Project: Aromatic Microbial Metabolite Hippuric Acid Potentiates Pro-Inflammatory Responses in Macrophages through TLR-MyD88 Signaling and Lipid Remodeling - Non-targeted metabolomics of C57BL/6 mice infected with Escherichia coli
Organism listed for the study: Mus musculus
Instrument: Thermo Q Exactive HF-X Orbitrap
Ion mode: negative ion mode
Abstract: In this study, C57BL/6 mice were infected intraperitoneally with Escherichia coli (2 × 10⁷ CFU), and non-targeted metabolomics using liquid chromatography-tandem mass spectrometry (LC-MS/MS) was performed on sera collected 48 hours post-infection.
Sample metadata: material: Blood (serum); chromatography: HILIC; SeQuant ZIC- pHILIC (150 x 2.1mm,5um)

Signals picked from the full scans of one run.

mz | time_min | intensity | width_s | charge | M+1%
84.0091 | 19.37 | 1.7e6 | 14 | - | -
89.0244 | 19.37 | 1.0e6 | 21 | - | -
162.9601 | 19.37 | 4.5e5 | 30 | - | -
232.9247 | 19.37 | 3.7e5 | 56 | - | -
173.9574 | 19.37 | 2.5e5 | 50 | - | -
314.8858 | 19.37 | 1.1e5 | 37 | - | -
171.1391 | 19.39 | 1.8e6 | 13 | - | -
154.9473 | 19.39 | 3.7e5 | 63 | - | -
233.1911 | 19.39 | 2.3e5 | 17 | 1 | 21
184.9679 | 19.39 | 9.6e4 | 25 | - | -
85.0295 | 19.41 | 3.7e5 | 200 | - | -
115.0765 | 19.43 | 5.2e6 | 7 | - | -
121.0294 | 19.43 | 4.4e6 | 5 | - | -
87.0451 | 19.43 | 3.9e6 | 6 | - | -
112.9856 | 19.43 | 8.4e5 | 9 | - | -
170.9969 | 19.43 | 6.2e5 | 39 | - | -
194.9398 | 19.43 | 1.7e5 | 71 | - | -
134.9730 | 19.43 | 1.4e5 | 88 | - | -
78.9590 | 19.45 | 2.9e5 | 42 | - | -
406.9024 | 19.45 | 1.7e5 | 35 | - | -
133.0658 | 19.45 | 1.1e5 | 19 | - | -
115.0764 | 19.47 | 5.2e6 | 6 | - | -
157.1232 | 19.47 | 5.1e6 | 8 | - | -
116.9284 | 19.47 | 3.8e6 | 9 | - | -
188.9393 | 19.47 | 2.3e5 | 104 | - | -
101.0608 | 19.49 | 5.4e6 | 8 | - | -
235.9536 | 19.51 | 1.1e5 | 17 | - | -
94.9929 | 19.54 | 4.1e5 | 10 | - | -
101.0607 | 19.56 | 5.6e6 | 5 | - | -
157.1233 | 19.56 | 5.5e6 | 5 | - | -
194.9058 | 19.56 | 4.1e6 | 5 | - | -
84.0091 | 19.56 | 1.7e6 | 18 | - | -
351.3112 | 19.56 | 3.1e5 | 43 | - | -
411.0899 | 19.56 | 1.4e5 | 62 | - | -
143.1076 | 19.58 | 5.5e6 | 3 | - | -
73.0295 | 19.58 | 2.9e6 | 27 | - | -
89.0244 | 19.58 | 1.1e6 | 7 | - | -
96.9696 | 19.58 | 1.1e6 | 34 | - | -
93.0013 | 19.58 | 1.0e6 | 37 | - | -
141.0112 | 19.58 | 3.1e5 | 18 | 1 | 8
166.9936 | 19.60 | 9.3e5 | 5 | 1 | 6
252.9243 | 19.60 | 1.3e5 | 31 | - | -
194.9058 | 19.62 | 3.8e6 | 15 | - | -
129.0920 | 19.64 | 2.8e6 | 5 | - | -
87.0451 | 19.66 | 4.2e6 | 19 | - | -
76.9700 | 19.66 | 5.3e5 | 10 | - | -
184.9379 | 19.66 | 9.5e4 | 65 | - | -
101.0607 | 19.68 | 5.6e6 | 8 | - | -
115.0400 | 19.68 | 8.5e5 | 25 | - | -
121.0294 | 19.70 | 4.8e6 | 34 | - | -
95.9801 | 19.70 | 5.4e5 | 97 | - | -
171.1390 | 19.72 | 2.1e6 | 21 | - | -
199.1703 | 19.72 | 9.4e5 | 22 | - | -
75.0087 | 19.72 | 5.2e5 | 15 | - | -
85.0295 | 19.72 | 4.3e5 | 18 | - | -
91.0230 | 19.72 | 1.2e5 | 5 | - | -
93.0358 | 19.72 | 9.3e4 | 10 | - | -
135.9450 | 19.74 | 6.2e5 | 21 | - | -
76.9700 | 19.74 | 5.4e5 | 7 | - | -
137.9405 | 19.74 | 2.4e5 | 64 | - | -
105.9359 | 19.74 | 2.3e5 | 90 | - | -
115.0400 | 19.75 | 8.8e5 | 11 | - | -
279.2330 | 19.75 | 2.5e5 | 5 | - | -
242.8728 | 19.79 | 9.8e4 | 77 | - | -
174.9566 | 19.81 | 1.4e6 | 18 | - | -
234.8722 | 19.81 | 1.4e5 | 102 | - | -
233.8718 | 19.81 | 1.2e5 | 35 | - | -
237.1245 | 19.83 | 1.7e6 | 54 | - | -
87.0451 | 19.85 | 4.3e6 | 17 | - | -
76.9700 | 19.85 | 5.1e5 | 8 | - | -
74.9907 | 19.85 | 2.9e5 | 68 | - | -
135.9450 | 19.87 | 5.9e5 | 118 | - | -
194.9058 | 19.89 | 2.8e6 | 9 | - | -
100.9856 | 19.91 | 5.2e5 | 7 | - | -
237.8712 | 19.91 | 1.8e5 | 45 | - | -
89.0244 | 19.93 | 1.2e6 | 26 | - | -
166.9936 | 19.93 | 8.8e5 | 14 | - | -
396.8652 | 19.95 | 1.1e5 | 34 | - | -
171.1390 | 19.96 | 2.1e6 | 17 | - | -
112.9855 | 19.96 | 1.5e6 | 16 | - | -
163.1128 | 19.96 | 1.0e6 | 17 | - | -
76.9700 | 19.96 | 5.0e5 | 9 | - | -
277.0102 | 19.96 | 9.3e4 | 25 | - | -
238.8701 | 19.98 | 1.8e5 | 101 | - | -
240.8708 | 20.02 | 2.3e5 | 100 | - | -
121.0294 | 20.04 | 4.7e6 | 8 | - | -
129.0921 | 20.04 | 2.9e6 | 7 | - | -
112.9856 | 20.04 | 1.6e6 | 7 | - | -
93.0013 | 20.04 | 8.9e5 | 9 | - | -
115.0400 | 20.04 | 8.6e5 | 13 | - | -
232.0252 | 20.06 | 1.6e5 | 40 | - | -
75.0087 | 20.10 | 1.1e6 | 24 | - | -
121.0295 | 20.12 | 4.4e6 | 5 | - | -
116.9285 | 20.14 | 2.7e6 | 19 | - | -
157.1233 | 20.16 | 5.5e6 | 5 | - | -
87.0451 | 20.17 | 4.2e6 | 15 | - | -
75.0088 | 20.17 | 1.2e6 | 6 | - | -
157.1234 | 20.21 | 5.6e6 | 3 | 1 | 11
121.0295 | 20.21 | 4.6e6 | 3 | - | -
93.0013 | 20.21 | 9.0e5 | 8 | - | -
96.9697 | 20.21 | 8.1e5 | 11 | - | -
171.1391 | 20.23 | 2.2e6 | 9 | - | -
112.9856 | 20.23 | 1.8e6 | 10 | - | -
84.0091 | 20.25 | 1.5e6 | 31 | - | -
115.0400 | 20.25 | 8.2e5 | 10 | - | -
166.0512 | 20.25 | 3.8e5 | 598 | - | -
204.9133 | 20.25 | 9.4e4 | 29 | - | -
87.0452 | 20.27 | 4.4e6 | 11 | - | -
89.0245 | 20.27 | 1.3e6 | 7 | - | -
199.1703 | 20.27 | 9.7e5 | 41 | - | -
73.0295 | 20.29 | 3.0e6 | 15 | - | -
237.1246 | 20.29 | 1.8e6 | 15 | - | -
204.9731 | 20.29 | 1.1e5 | 39 | - | -
380.8624 | 20.29 | 9.7e4 | 84 | - | -
320.8955 | 20.31 | 1.7e5 | 102 | - | -
115.0753 | 20.33 | 1.0e5 | 9 | - | -
163.1128 | 20.37 | 7.3e5 | 14 | - | -
85.9996 | 20.38 | 5.6e5 | 17 | - | -
76.9700 | 20.38 | 4.4e5 | 11 | - | -
115.0400 | 20.40 | 8.3e5 | 8 | - | -
166.9938 | 20.42 | 8.4e5 | 7 | - | -
96.9697 | 20.42 | 7.3e5 | 9 | - | -
121.0294 | 20.44 | 4.7e6 | 7 | - | -
85.9996 | 20.44 | 6.0e5 | 6 | - | -
115.0400 | 20.46 | 8.6e5 | 23 | - | -
166.9936 | 20.50 | 9.6e5 | 9 | 1 | 4
73.0295 | 20.52 | 3.1e6 | 7 | - | -
171.1390 | 20.52 | 2.3e6 | 16 | - | -
84.0091 | 20.52 | 1.6e6 | 15 | - | -
89.0244 | 20.54 | 1.2e6 | 18 | - | -
152.0352 | 20.54 | 7.2e5 | 109 | - | -
76.9700 | 20.54 | 4.1e5 | 5 | - | -
87.0451 | 20.56 | 4.4e6 | 11 | - | -
163.1128 | 20.56 | 8.3e5 | 23 | - | -
129.0920 | 20.57 | 3.2e6 | 14 | - | -
93.0013 | 20.57 | 9.4e5 | 18 | - | -
85.0295 | 20.57 | 5.3e5 | 24 | - | -
112.9855 | 20.63 | 2.3e6 | 14 | - | -
194.9058 | 20.63 | 1.4e6 | 73 | - | -
89.0244 | 20.63 | 1.2e6 | 7 | - | -
96.9696 | 20.63 | 6.8e5 | 10 | - | -
76.9700 | 20.63 | 4.1e5 | 7 | - | -
297.9171 | 20.65 | 9.3e4 | 191 | - | -
129.0921 | 20.71 | 3.2e6 | 8 | - | -
116.9285 | 20.71 | 2.1e6 | 30 | - | -
166.9936 | 20.71 | 9.0e5 | 21 | - | -
121.0294 | 20.73 | 4.9e6 | 8 | - | -
76.9700 | 20.73 | 3.9e5 | 9 | - | -
87.0451 | 20.75 | 4.5e6 | 13 | - | -
84.0091 | 20.75 | 1.5e6 | 21 | - | -
75.0087 | 20.75 | 1.4e6 | 14 | - | -
199.1703 | 20.75 | 1.0e6 | 27 | - | -
112.9856 | 20.77 | 2.4e6 | 8 | - | -
87.0452 | 20.82 | 4.4e6 | 5 | - | -
89.0244 | 20.82 | 1.3e6 | 10 | - | -
87.0451 | 20.88 | 4.6e6 | 8 | - | -
96.9697 | 20.88 | 7.4e5 | 14 | - | -
85.0295 | 20.88 | 6.7e5 | 7 | - | -
143.9155 | 20.88 | 2.0e5 | 7 | - | -
76.9700 | 20.90 | 4.2e5 | 11 | - | -
135.9709 | 20.90 | 4.1e5 | 80 | - | -
164.9839 | 20.90 | 9.4e4 | 82 | - | -
121.0294 | 20.92 | 5.1e6 | 9 | - | -
237.1245 | 20.92 | 2.6e6 | 35 | - | -
171.1391 | 20.92 | 2.5e6 | 9 | - | -
89.0244 | 20.92 | 1.3e6 | 5 | - | -
115.0400 | 20.92 | 9.0e5 | 16 | - | -
166.9936 | 20.94 | 8.9e5 | 5 | - | -
85.0295 | 20.98 | 7.3e5 | 15 | - | -
87.0451 | 21.01 | 4.5e6 | 3 | - | -
84.0090 | 21.03 | 1.5e6 | 7 | - | -
199.1703 | 21.03 | 1.0e6 | 13 | - | -
73.0295 | 21.05 | 3.0e6 | 9 | - | -
75.0087 | 21.05 | 1.7e6 | 30 | - | -
112.9856 | 21.07 | 2.7e6 | 18 | - | -
152.0352 | 21.07 | 7.9e5 | 69 | - | -
121.0294 | 21.09 | 5.2e6 | 39 | - | -
171.1390 | 21.09 | 2.4e6 | 14 | - | -
76.9700 | 21.09 | 4.4e5 | 14 | - | -
93.0013 | 21.11 | 9.7e5 | 38 | - | -
73.0295 | 21.15 | 3.0e6 | 5 | - | -
166.9936 | 21.15 | 9.1e5 | 19 | - | -
112.9856 | 21.19 | 2.8e6 | 7 | - | -
116.9284 | 21.20 | 1.6e6 | 10 | - | -
85.0295 | 21.20 | 7.7e5 | 10 | 1 | 5
227.2017 | 21.22 | 1.6e6 | 109 | - | -
89.0244 | 21.22 | 1.3e6 | 9 | - | -
199.1703 | 21.22 | 1.1e6 | 9 | - | -
112.9855 | 21.32 | 2.9e6 | 17 | - | -
171.1390 | 21.32 | 2.5e6 | 10 | - | -
129.0920 | 21.36 | 3.3e6 | 7 | - | -
76.9700 | 21.36 | 4.3e5 | 10 | - | -
171.1390 | 21.38 | 2.4e6 | 5 | - | -
255.2331 | 21.39 | 3.4e6 | 156 | - | -
166.9936 | 21.39 | 8.5e5 | 13 | - | -
85.0295 | 21.39 | 8.4e5 | 27 | - | -
84.0091 | 21.41 | 1.5e6 | 16 | - | -
74.9907 | 21.51 | 3.1e5 | 39 | - | -
129.0921 | 21.53 | 3.3e6 | 6 | - | -
73.0295 | 21.53 | 3.2e6 | 13 | - | -
